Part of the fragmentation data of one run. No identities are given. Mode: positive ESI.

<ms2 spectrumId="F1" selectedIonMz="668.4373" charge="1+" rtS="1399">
<mzs>133.085 137.999 184.074 283.263 293.340 301.155 313.121 368.932 369.182 380.320 456.527 485.229 557.204 613.268</mzs>
<intensities>66 59 92 86 63 78 139 65 870 58 59 64 377 999</intensities>
</ms2>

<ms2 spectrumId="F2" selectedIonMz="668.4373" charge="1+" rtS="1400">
<mzs>369.249 546.555 568.844 583.222 605.127 607.342 608.232 610.315 613.401 632.384 637.936 650.483 651.412 659.615</mzs>
<intensities>70 56 47 88 51 59 56 69 999 96 72 219 56 69</intensities>
</ms2>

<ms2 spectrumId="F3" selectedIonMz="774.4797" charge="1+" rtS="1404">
<mzs>183.975 463.350 589.812 590.630 676.833 687.031 688.904 689.984 694.298 711.055 714.658 730.960 756.554 757.440</mzs>
<intensities>999 66 136 47 62 45 67 89 63 61 161 86 132 183</intensities>
</ms2>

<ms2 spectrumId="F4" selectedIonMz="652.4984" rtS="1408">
<mzs>309.288 634.579 635.461 636.064</mzs>
<intensities>219 149 999 55</intensities>
</ms2>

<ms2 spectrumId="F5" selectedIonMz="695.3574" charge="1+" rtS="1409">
<mzs>184.035 325.164 439.153 557.533 563.651 579.482 597.593 610.067 635.318 658.974 663.386 676.697 677.784 686.262</mzs>
<intensities>378 407 607 680 434 383 840 513 999 774 474 573 890 763</intensities>
</ms2>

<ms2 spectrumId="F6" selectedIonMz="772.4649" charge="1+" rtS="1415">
<mzs>183.993 416.045 508.473 565.602 587.701 602.458 610.255 687.020 712.495 713.666 729.511 754.331 755.774 762.954</mzs>
<intensities>999 57 78 96 57 62 54 95 55 185 98 171 94 53</intensities>
</ms2>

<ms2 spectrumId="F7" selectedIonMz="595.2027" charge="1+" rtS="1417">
<mzs>339.193 401.146 453.256 510.181 535.400 537.369 539.399 559.192 565.390 576.485 577.406 578.434 586.080 586.762</mzs>
<intensities>150 201 195 145 549 346 365 158 148 377 999 308 251 146</intensities>
</ms2>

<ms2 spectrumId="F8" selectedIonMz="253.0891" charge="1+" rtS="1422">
<mzs>59.092 109.012 151.090 169.094 175.012 177.004 179.169 192.966 194.976 197.115 207.135 210.925 217.165 235.116</mzs>
<intensities>88 58 59 95 166 138 44 441 600 68 133 645 141 999</intensities>
</ms2>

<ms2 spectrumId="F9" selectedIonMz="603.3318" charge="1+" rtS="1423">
<mzs>166.027 215.025 219.139 241.165 384.173 385.206 435.300 516.548 529.781 543.469 545.432 565.168 575.515 585.387</mzs>
<intensities>696 174 183 164 843 999 386 181 192 170 343 169 270 719</intensities>
</ms2>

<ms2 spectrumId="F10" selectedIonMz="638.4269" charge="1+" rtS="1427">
<mzs>301.209 310.342 329.250 330.690 380.316 439.973 442.943 526.191 527.182 549.652 559.277 580.578 582.245 583.247</mzs>
<intensities>177 55 67 63 145 70 65 111 333 60 65 61 179 999</intensities>
</ms2>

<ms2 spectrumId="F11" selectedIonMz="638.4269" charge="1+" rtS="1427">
<mzs>380.404 527.295 579.493 582.333 583.278 621.447</mzs>
<intensities>53 49 57 139 999 69</intensities>
</ms2>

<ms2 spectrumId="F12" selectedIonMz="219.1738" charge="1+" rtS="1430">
<mzs>101.135 108.982 114.099 145.094 149.096 161.089 177.167 201.095 203.135 203.917</mzs>
<intensities>59 56 64 278 115 82 45 434 999 126</intensities>
</ms2>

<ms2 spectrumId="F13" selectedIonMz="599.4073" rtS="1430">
<mzs>219.174 220.177 221.180 343.150 344.153</mzs>
<intensities>864 999 357 47 58</intensities>
</ms2>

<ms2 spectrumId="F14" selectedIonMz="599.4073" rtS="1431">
<mzs>219.140 220.117 221.112 525.613 526.325 580.875 582.246</mzs>
<intensities>860 999 453 47 92 45 537</intensities>
</ms2>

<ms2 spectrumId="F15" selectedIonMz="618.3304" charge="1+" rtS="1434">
<mzs>262.192 317.807 364.701 382.308 393.159 395.391 443.340 531.534 533.985 560.466 574.421 588.356 600.432 601.397</mzs>
<intensities>147 119 265 116 194 129 178 110 108 125 163 445 999 641</intensities>
</ms2>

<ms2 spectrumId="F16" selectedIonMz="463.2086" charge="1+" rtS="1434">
<mzs>208.983 223.978 224.979 459.177 461.193 463.208</mzs>
<intensities>44 173 999 68 220 430</intensities>
</ms2>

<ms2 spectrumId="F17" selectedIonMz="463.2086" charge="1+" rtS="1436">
<mzs>403.385 427.332 444.447 445.447 446.438 460.211 461.185</mzs>
<intensities>70 82 100 311 48 257 999</intensities>
</ms2>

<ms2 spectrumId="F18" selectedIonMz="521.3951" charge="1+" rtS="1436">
<mzs>164.920 221.993 222.976 223.978 247.971 264.020 265.020 431.047 459.190 460.192 461.206 462.207</mzs>
<intensities>54 61 191 173 54 89 999 41 45 115 159 421</intensities>
</ms2>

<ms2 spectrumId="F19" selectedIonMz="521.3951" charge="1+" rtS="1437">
<mzs>117.158 189.179 193.152 265.038 283.083 323.271 325.260 404.964 443.398 458.209 475.422 479.947 503.379 504.504</mzs>
<intensities>91 76 170 143 194 288 86 118 162 249 153 73 999 105</intensities>
</ms2>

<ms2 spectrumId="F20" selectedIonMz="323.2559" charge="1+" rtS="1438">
<mzs>147.136 165.160 195.014 207.247 210.947 235.125 249.171 251.303 262.272 287.197 291.295 305.204 319.192 321.185</mzs>
<intensities>137 118 151 110 328 167 378 217 108 110 121 999 138 557</intensities>
</ms2>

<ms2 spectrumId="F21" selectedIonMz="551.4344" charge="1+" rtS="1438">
<mzs>184.073 295.194 313.204 331.215</mzs>
<intensities>74 999 934 45</intensities>
</ms2>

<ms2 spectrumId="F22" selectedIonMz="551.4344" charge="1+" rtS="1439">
<mzs>295.214 455.055 533.400</mzs>
<intensities>999 52 179</intensities>
</ms2>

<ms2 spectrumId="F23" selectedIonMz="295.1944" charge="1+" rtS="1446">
<mzs>155.173 167.056 193.160 207.122 217.171 235.215 237.198 249.299 251.256 259.297 263.290 267.312 277.337 278.221</mzs>
<intensities>100 109 75 202 211 172 63 144 94 140 67 80 999 153</intensities>
</ms2>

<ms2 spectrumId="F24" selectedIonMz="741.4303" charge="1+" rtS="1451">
<mzs>146.981 164.920 170.055 171.138 184.072 219.174 220.178 227.200 303.165 521.330 522.336 523.335 681.482 682.486</mzs>
<intensities>328 197 210 171 187 999 537 165 283 215 510 101 172 112</intensities>
</ms2>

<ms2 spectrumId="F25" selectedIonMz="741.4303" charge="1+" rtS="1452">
<mzs>219.008 220.115 303.170 484.336 521.440 522.459 523.447 643.547 681.570 682.597 697.371 722.667 723.546 724.492</mzs>
<intensities>112 105 81 93 371 818 79 78 999 549 66 158 302 121</intensities>
</ms2>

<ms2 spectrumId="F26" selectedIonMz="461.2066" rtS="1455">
<mzs>206.981 222.976 224.978 235.205 405.197 457.174 459.189 461.207</mzs>
<intensities>41 999 76 48 53 71 396 996</intensities>
</ms2>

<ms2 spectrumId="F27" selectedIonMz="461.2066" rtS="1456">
<mzs>235.224 302.958 401.283 403.319 405.194 406.248 417.241 418.260 430.321 442.356 443.324 444.473 458.266 459.206</mzs>
<intensities>105 75 147 143 539 88 75 66 115 96 305 82 110 999</intensities>
</ms2>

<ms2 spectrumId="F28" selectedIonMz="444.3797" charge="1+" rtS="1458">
<mzs>184.194 301.180 311.318 340.766 345.910 356.325 384.306 385.075 387.339 388.885 402.190 426.524 427.357 435.991</mzs>
<intensities>167 209 491 219 154 169 707 262 151 301 221 999 706 165</intensities>
</ms2>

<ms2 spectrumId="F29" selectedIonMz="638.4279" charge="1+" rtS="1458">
<mzs>337.023 393.085 394.089 525.179 526.182 581.241 582.245</mzs>
<intensities>54 81 89 114 317 132 999</intensities>
</ms2>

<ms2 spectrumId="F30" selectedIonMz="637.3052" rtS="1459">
<mzs>184.073 393.085 525.179 581.242 637.304</mzs>
<intensities>41 82 265 999 244</intensities>
</ms2>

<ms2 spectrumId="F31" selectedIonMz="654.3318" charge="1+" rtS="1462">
<mzs>344.255 397.243 398.257 466.499 484.244 567.122 569.299 596.338 598.374 612.139 618.325 636.309 637.456 645.254</mzs>
<intensities>127 453 303 107 140 112 188 130 552 140 141 661 999 159</intensities>
</ms2>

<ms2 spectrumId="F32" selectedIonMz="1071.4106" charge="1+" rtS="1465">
<mzs>244.962 287.107 304.940 347.082 433.118 479.080 511.105 529.117</mzs>
<intensities>42 64 142 134 677 363 999 83</intensities>
</ms2>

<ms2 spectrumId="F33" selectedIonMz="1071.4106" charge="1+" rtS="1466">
<mzs>433.196 479.126 511.118 567.137 881.437 927.464 959.375 983.346 1015.462 1039.616</mzs>
<intensities>256 76 690 621 58 85 337 113 999 51</intensities>
</ms2>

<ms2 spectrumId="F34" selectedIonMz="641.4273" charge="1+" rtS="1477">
<mzs>219.168 313.051 349.263 452.293 527.156 556.728 583.100 584.302 585.298 598.951 605.085 623.405 624.438 632.316</mzs>
<intensities>351 163 158 264 172 231 320 258 999 254 179 242 282 293</intensities>
</ms2>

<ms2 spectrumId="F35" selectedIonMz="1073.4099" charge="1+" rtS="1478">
<mzs>349.163 435.100 481.164 512.113 513.093 569.029 883.470 929.284 961.402 985.345 988.574 1017.422 1055.724</mzs>
<intensities>45 282 85 57 753 745 40 122 395 127 45 999 80</intensities>
</ms2>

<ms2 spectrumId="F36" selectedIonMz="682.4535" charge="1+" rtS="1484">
<mzs>328.371 455.401 597.317 610.267 621.881 622.501 623.418 625.127 626.415 637.340 638.324 664.231 665.513 667.047</mzs>
<intensities>131 197 327 142 268 156 350 219 231 999 290 362 655 146</intensities>
</ms2>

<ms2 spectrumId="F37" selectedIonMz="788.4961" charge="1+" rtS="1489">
<mzs>183.988 546.522 553.124 603.651 632.429 686.532 690.403 728.643 729.552 732.503 744.561 770.636 771.651 773.464</mzs>
<intensities>999 65 78 135 66 71 86 107 463 83 84 394 157 70</intensities>
</ms2>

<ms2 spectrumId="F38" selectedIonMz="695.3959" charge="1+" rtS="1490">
<mzs>184.073 353.187 506.353 581.278 637.341 695.391</mzs>
<intensities>118 185 66 323 999 108</intensities>
</ms2>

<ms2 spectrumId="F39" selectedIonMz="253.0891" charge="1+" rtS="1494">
<mzs>59.002 137.085 151.189 175.083 177.054 179.046 192.992 195.105 207.196 211.014 212.133 217.218 235.182 236.213</mzs>
<intensities>138 69 70 158 206 93 389 490 228 641 112 244 999 99</intensities>
</ms2>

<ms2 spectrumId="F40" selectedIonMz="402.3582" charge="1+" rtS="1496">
<mzs>174.104 269.221 283.201 384.339</mzs>
<intensities>453 999 102 103</intensities>
</ms2>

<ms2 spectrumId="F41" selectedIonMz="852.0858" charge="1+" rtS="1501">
<mzs>183.985 567.361 753.682 754.780 764.675 765.442 766.755 767.445 791.709 792.691 793.673 816.520 833.681 834.904</mzs>
<intensities>68 54 96 55 130 100 93 76 85 171 470 122 243 999</intensities>
</ms2>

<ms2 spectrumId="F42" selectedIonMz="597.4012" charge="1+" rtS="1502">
<mzs>219.129 495.161 499.380 511.937 523.475 533.400 537.220 539.157 541.282 553.292 561.131 579.438 580.440 591.673</mzs>
<intensities>849 146 185 535 200 179 432 403 222 276 195 999 308 238</intensities>
</ms2>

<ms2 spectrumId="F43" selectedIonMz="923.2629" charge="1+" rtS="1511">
<mzs>477.065 493.096 511.105 923.262</mzs>
<intensities>316 999 90 427</intensities>
</ms2>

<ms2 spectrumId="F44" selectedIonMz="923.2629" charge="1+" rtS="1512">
<mzs>477.069 493.115</mzs>
<intensities>118 999</intensities>
</ms2>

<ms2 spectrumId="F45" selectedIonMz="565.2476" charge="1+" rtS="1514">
<mzs>215.057 241.108 271.133 279.040 335.131 453.162 509.189 547.406</mzs>
<intensities>52 46 130 98 261 116 999 50</intensities>
</ms2>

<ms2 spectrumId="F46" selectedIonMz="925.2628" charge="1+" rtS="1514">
<mzs>478.068 479.063 493.096 494.100 495.094 513.104 925.261</mzs>
<intensities>42 357 70 105 999 93 418</intensities>
</ms2>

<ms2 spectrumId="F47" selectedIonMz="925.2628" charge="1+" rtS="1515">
<mzs>479.089 493.169 494.168 495.140</mzs>
<intensities>142 251 272 999</intensities>
</ms2>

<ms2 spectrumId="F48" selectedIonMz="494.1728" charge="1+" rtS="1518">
<mzs>104.107 184.072 226.179 283.261 321.332 322.338 338.777 339.344 340.350 366.906 405.758 468.975 478.067 479.062</mzs>
<intensities>283 298 89 100 345 289 92 108 108 91 91 91 999 965</intensities>
</ms2>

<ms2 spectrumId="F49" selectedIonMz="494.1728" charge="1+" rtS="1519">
<mzs>338.288 339.361 340.177 379.030 434.275 435.335 449.491 467.437 475.375 476.404 477.838 484.952</mzs>
<intensities>50 166 85 44 90 61 71 129 999 490 54 50</intensities>
</ms2>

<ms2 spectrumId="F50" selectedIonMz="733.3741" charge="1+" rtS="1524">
<mzs>184.002 185.056 547.497 604.289 617.557 648.066 673.663 675.136 688.795 714.591 715.587</mzs>
<intensities>999 60 76 91 44 55 74 60 44 80 244</intensities>
</ms2>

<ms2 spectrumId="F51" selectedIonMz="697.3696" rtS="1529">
<mzs>599.587 637.333 638.526 679.675</mzs>
<intensities>137 999 82 107</intensities>
</ms2>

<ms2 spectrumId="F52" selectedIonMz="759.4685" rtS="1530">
<mzs>184.007 217.180 219.100 468.233 504.190 524.307 605.557 628.767 630.241 686.403 699.438 742.562</mzs>
<intensities>171 117 200 288 49 999 49 42 739 171 45 105</intensities>
</ms2>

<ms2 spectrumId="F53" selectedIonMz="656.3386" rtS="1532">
<mzs>395.183 536.384 538.030 581.250 583.151 595.621 597.750 600.204 601.266 612.089 613.404 638.616 639.330 649.257</mzs>
<intensities>104 240 112 97 96 227 259 305 117 103 152 190 999 100</intensities>
</ms2>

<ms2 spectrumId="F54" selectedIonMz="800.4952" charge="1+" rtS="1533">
<mzs>184.054 488.306 591.840 593.626 613.288 644.487 704.486 712.732 741.755 758.329 764.297 769.033 780.738 782.708</mzs>
<intensities>999 140 184 282 139 119 122 122 197 173 105 117 150 533</intensities>
</ms2>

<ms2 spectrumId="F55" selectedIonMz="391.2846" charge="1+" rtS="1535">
<mzs>113.109 149.047 166.963 251.085 261.042 265.179 279.125 355.293 373.402 374.253</mzs>
<intensities>308 757 139 119 231 54 999 41 169 48</intensities>
</ms2>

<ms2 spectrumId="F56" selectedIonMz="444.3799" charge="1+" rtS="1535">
<mzs>311.266 312.336 341.241 359.095 384.286 385.306 426.406 427.283</mzs>
<intensities>999 57 50 48 69 44 247 102</intensities>
</ms2>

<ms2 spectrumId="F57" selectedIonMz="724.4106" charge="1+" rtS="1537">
<mzs>530.384 533.203 534.313 625.518 626.685 638.868 663.694 664.508 665.647 666.626 681.429 705.550 706.466 707.592</mzs>
<intensities>206 370 195 572 964 401 363 409 273 218 434 479 999 671</intensities>
</ms2>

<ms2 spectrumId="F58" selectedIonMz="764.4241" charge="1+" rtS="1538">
<mzs>285.037 328.054 546.304 547.251 736.447 737.513</mzs>
<intensities>61 129 999 98 273 47</intensities>
</ms2>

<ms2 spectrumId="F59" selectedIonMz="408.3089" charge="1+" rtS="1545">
<mzs>136.043 149.090 220.141 221.215 266.141 273.285 305.283 320.395 323.238 348.212 366.195 389.817 390.449 391.338</mzs>
<intensities>656 417 320 363 506 584 263 264 235 360 320 291 999 460</intensities>
</ms2>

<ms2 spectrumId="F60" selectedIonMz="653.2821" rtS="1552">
<mzs>329.097 385.159 409.063 541.157 597.219 653.282</mzs>
<intensities>93 42 73 355 999 741</intensities>
</ms2>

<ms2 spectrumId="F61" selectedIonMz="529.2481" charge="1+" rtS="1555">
<mzs>113.043 408.367 417.149 426.396 433.271 444.246 455.367 469.300 471.195 493.266 494.572 511.412 512.435 520.990</mzs>
<intensities>778 236 999 101 97 232 115 636 185 230 92 564 259 153</intensities>
</ms2>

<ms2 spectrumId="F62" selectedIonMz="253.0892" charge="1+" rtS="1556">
<mzs>137.003 165.112 169.039 175.005 177.034 192.967 194.977 197.024 207.225 210.962 217.157 235.129 236.203</mzs>
<intensities>53 53 55 136 114 336 540 97 74 692 157 999 42</intensities>
</ms2>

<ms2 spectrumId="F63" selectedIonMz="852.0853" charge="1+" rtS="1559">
<mzs>309.256 634.312 667.561 668.707 725.592 753.599 754.724 764.582 767.060 792.525 793.662 816.422 833.756 835.067</mzs>
<intensities>42 66 151 96 49 100 67 221 84 200 496 70 214 999</intensities>
</ms2>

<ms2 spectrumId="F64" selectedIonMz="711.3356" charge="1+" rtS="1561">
<mzs>369.361 441.388 526.460 531.355 565.703 587.427 626.291 651.207 653.402 667.087 692.701 693.565 695.389 702.093</mzs>
<intensities>130 56 65 51 56 60 142 155 999 57 85 288 82 60</intensities>
</ms2>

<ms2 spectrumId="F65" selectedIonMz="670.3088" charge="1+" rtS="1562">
<mzs>283.308 369.202 386.236 388.158 483.867 585.248 607.270 612.349 613.550 614.344 626.092 637.354 652.023 653.270</mzs>
<intensities>131 108 130 99 106 148 152 125 140 999 148 104 518 635</intensities>
</ms2>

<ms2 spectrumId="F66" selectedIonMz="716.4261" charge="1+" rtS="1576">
<mzs>184.029 191.024 207.009 410.144 508.313 509.227 510.263 511.157 548.068 604.167 657.419 660.331 698.509 699.437</mzs>
<intensities>87 104 587 999 95 88 173 142 628 360 135 555 110 161</intensities>
</ms2>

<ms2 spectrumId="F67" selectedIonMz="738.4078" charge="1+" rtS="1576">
<mzs>191.142 213.124 530.261 548.271 738.407</mzs>
<intensities>24 140 17 237 999</intensities>
</ms2>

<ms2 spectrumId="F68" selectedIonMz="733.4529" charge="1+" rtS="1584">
<mzs>184.020 185.053 604.443 648.286 659.448 660.613 673.587 689.275 698.485 701.283 715.321 716.538</mzs>
<intensities>999 67 87 62 60 49 44 54 124 91 214 386</intensities>
</ms2>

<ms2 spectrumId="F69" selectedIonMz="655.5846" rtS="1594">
<mzs>367.371 370.222 449.213 517.479 543.361 570.262 595.439 597.466 599.253 600.357 611.290 612.467 637.435 638.384</mzs>
<intensities>50 115 80 57 66 71 79 97 999 75 127 53 189 152</intensities>
</ms2>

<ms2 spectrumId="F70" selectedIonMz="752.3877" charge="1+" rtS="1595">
<mzs>213.125 506.190 532.203 562.251 696.325 720.397 722.340 752.387</mzs>
<intensities>113 42 58 313 41 86 999 650</intensities>
</ms2>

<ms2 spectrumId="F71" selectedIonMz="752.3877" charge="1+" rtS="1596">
<mzs>562.281 653.592 654.638 693.654 695.383 696.474 709.443 720.464 722.413 724.527 734.873 735.763 736.573 737.433</mzs>
<intensities>693 90 63 42 118 256 60 207 999 93 124 48 74 460</intensities>
</ms2>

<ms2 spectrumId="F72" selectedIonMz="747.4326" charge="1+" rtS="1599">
<mzs>183.959 184.946 563.538 650.646 685.265 688.141 729.824 730.664 731.522 739.132</mzs>
<intensities>999 142 89 49 45 109 70 147 83 43</intensities>
</ms2>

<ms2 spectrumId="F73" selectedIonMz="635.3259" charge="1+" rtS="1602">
<mzs>219.079 241.104 271.130 523.200 579.266</mzs>
<intensities>91 106 55 234 999</intensities>
</ms2>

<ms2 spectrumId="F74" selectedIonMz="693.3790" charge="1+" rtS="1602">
<mzs>184.073 185.077 315.227 505.346 633.303</mzs>
<intensities>999 76 50 61 40</intensities>
</ms2>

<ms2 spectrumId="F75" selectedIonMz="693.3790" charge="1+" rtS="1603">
<mzs>184.062 505.405 519.487 572.771 608.094 619.563 620.472 631.733 633.162 635.516 655.364 674.868 675.616 676.555</mzs>
<intensities>963 781 238 243 252 257 214 191 833 199 193 405 999 344</intensities>
</ms2>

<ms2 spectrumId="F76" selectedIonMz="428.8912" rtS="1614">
<mzs>98.984 149.045 167.055 208.953 324.986 341.017 359.028</mzs>
<intensities>999 197 51 237 48 226 397</intensities>
</ms2>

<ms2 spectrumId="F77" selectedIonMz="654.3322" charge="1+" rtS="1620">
<mzs>311.267 569.193 598.355 636.336 637.493</mzs>
<intensities>239 60 86 137 999</intensities>
</ms2>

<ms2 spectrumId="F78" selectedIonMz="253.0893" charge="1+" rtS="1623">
<mzs>123.140 165.139 169.053 175.089 176.999 192.996 195.098 197.233 211.025 217.236 225.246 235.223</mzs>
<intensities>50 48 67 86 188 402 665 73 865 211 84 999</intensities>
</ms2>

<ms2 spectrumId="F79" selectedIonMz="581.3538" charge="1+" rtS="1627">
<mzs>147.116 184.073 239.047 315.226 337.023 393.085 469.115 525.179</mzs>
<intensities>63 205 102 56 357 518 240 999</intensities>
</ms2>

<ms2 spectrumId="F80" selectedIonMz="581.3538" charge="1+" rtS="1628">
<mzs>496.177 497.076 523.353 525.246 526.329 537.540 545.404 562.597 563.495 564.454</mzs>
<intensities>48 42 49 999 130 52 43 48 255 55</intensities>
</ms2>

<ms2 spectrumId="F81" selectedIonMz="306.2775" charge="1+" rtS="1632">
<mzs>121.029 144.953 157.826 171.026 190.040 194.910 222.976 250.062 264.987 306.276</mzs>
<intensities>16 13 13 12 12 13 43 28 106 999</intensities>
</ms2>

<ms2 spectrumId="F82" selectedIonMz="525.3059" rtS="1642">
<mzs>117.099 194.115 222.160 310.190 311.206 325.241 326.265 327.198 401.204 402.257 403.218 469.282 507.301 508.451</mzs>
<intensities>89 70 96 84 60 145 369 345 124 505 999 245 234 95</intensities>
</ms2>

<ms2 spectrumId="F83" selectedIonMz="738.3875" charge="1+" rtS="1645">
<mzs>184.073 191.143 213.124 229.097 262.955 342.142 394.071 423.790 449.066 462.225 532.279 548.249 711.916 738.387</mzs>
<intensities>210 123 387 205 62 141 61 62 66 57 495 360 55 999</intensities>
</ms2>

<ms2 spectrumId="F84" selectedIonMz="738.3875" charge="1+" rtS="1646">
<mzs>532.264 548.263 549.317 681.445 682.378 696.477</mzs>
<intensities>115 999 42 92 220 41</intensities>
</ms2>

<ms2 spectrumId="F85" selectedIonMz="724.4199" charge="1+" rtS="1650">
<mzs>532.347 533.319 534.299 724.420</mzs>
<intensities>403 999 306 990</intensities>
</ms2>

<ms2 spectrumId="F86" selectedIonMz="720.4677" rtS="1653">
<mzs>183.990 532.332 646.465 647.451 664.400 665.474 679.394 702.667 703.460 720.465</mzs>
<intensities>169 333 65 158 181 80 170 149 999 234</intensities>
</ms2>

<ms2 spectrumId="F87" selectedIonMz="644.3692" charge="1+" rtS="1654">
<mzs>312.356 426.966 511.415 520.270 540.174 545.278 570.448 583.781 585.426 587.999 600.584 626.116 626.722 627.623</mzs>
<intensities>595 366 579 391 379 485 484 956 870 533 704 999 444 799</intensities>
</ms2>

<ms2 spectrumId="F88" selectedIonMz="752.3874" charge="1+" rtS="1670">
<mzs>477.377 530.261 534.297 546.332 562.288 653.511 694.304 695.335 696.422 708.416 709.424 737.467</mzs>
<intensities>58 746 41 94 999 41 68 114 65 327 266 54</intensities>
</ms2>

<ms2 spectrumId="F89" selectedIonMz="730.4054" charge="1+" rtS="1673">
<mzs>109.101 135.080 151.075 177.127 179.142 184.073 191.143 205.122 207.137 238.216 266.212 496.283 524.276 730.409</mzs>
<intensities>78 147 198 245 58 756 999 596 442 166 128 75 93 64</intensities>
</ms2>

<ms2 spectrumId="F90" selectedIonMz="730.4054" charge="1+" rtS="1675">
<mzs>184.022 238.272 266.179 468.250 496.253 524.225 540.205 618.382 646.318 670.538 674.320 702.387 712.438 713.412</mzs>
<intensities>83 79 149 98 470 268 201 67 111 98 999 700 181 70</intensities>
</ms2>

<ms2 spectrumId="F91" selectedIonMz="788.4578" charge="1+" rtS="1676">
<mzs>184.095 505.377 582.297 589.177 603.691 616.410 728.019 729.377 732.268 744.468 752.641 766.642 770.604 771.461</mzs>
<intensities>999 83 94 94 296 75 122 154 124 136 101 125 338 464</intensities>
</ms2>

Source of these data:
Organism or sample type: Homo sapiens
Instrument: LTQ Orbitrap Velos
Sample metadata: material: cultured lung cells, lipid extract; treatment: mock infection; method: lipidomics LC-MS/MS, positive mode, C18 column, LTQ Orbitrap Velos; extract: MPLEx chloroform/methanol, organic phase (lipids); time: 12 h; strain: Calu-3
Project: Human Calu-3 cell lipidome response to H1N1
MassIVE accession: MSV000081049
